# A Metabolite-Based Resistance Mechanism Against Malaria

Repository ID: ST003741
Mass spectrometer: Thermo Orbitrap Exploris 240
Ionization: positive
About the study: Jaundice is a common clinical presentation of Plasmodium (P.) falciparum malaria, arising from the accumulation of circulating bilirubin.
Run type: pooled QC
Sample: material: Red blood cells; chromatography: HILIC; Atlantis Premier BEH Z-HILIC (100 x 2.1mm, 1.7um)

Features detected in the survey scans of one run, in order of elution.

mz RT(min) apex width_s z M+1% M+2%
420.0805 13.74 9.7e4 6 - - -
322.1040 13.74 8.8e4 6 - - -
236.0198 13.74 8.5e4 7 - - -
373.0141 13.74 7.4e4 10 - - -
401.1101 13.74 5.9e4 7 - - -
217.0492 13.74 4.8e4 8 - - -
258.0756 13.74 4.2e4 7 - - -
366.9972 13.74 4.2e4 11 - - -
419.0829 13.74 4.0e4 6 - - -
98.0598 13.74 4.0e4 85 - - -
316.1625 13.74 4.0e4 6 - - -
441.0647 13.74 3.9e4 7 - - -
277.1043 13.74 3.8e4 14 - - -
481.1432 13.74 3.7e4 4 - - -
133.1004 13.75 1.2e5 5 - - -
112.1118 13.75 6.9e4 6 - - -
177.0607 13.75 5.6e4 8 - - -
442.0623 13.75 5.1e4 6 - - -
890.7639 13.75 3.9e4 8 - - -
75.0930 13.75 3.8e4 43 - - -
499.0865 13.75 3.7e4 6 - - -
245.2332 13.77 4.2e4 8 - - -
310.0469 13.77 4.0e4 9 - - -
841.4994 13.77 3.7e4 20 - - -
194.1172 13.80 4.0e5 21 - - -
374.3007 13.82 1.1e5 101 1 20 -
272.2329 13.82 4.4e4 96 - - -
236.9566 13.86 5.3e4 35 - - -
347.1668 13.88 9.2e4 6 1 14 -
142.9478 13.89 4.5e4 61 - - -
505.1527 13.92 5.9e4 7 1 19 -
335.1920 13.94 1.6e5 6 1 16 -
204.2067 13.94 5.3e4 11 - - -
206.0549 13.95 5.0e4 70 - - -
469.0488 13.97 5.1e4 6 - - -
346.0405 13.97 4.0e4 6 - - -
319.1607 13.99 1.5e5 7 1 13 -
324.0586 13.99 1.2e5 6 - - -
841.2208 14.05 4.5e4 7 - - -
204.0863 14.06 4.7e4 9 - - -
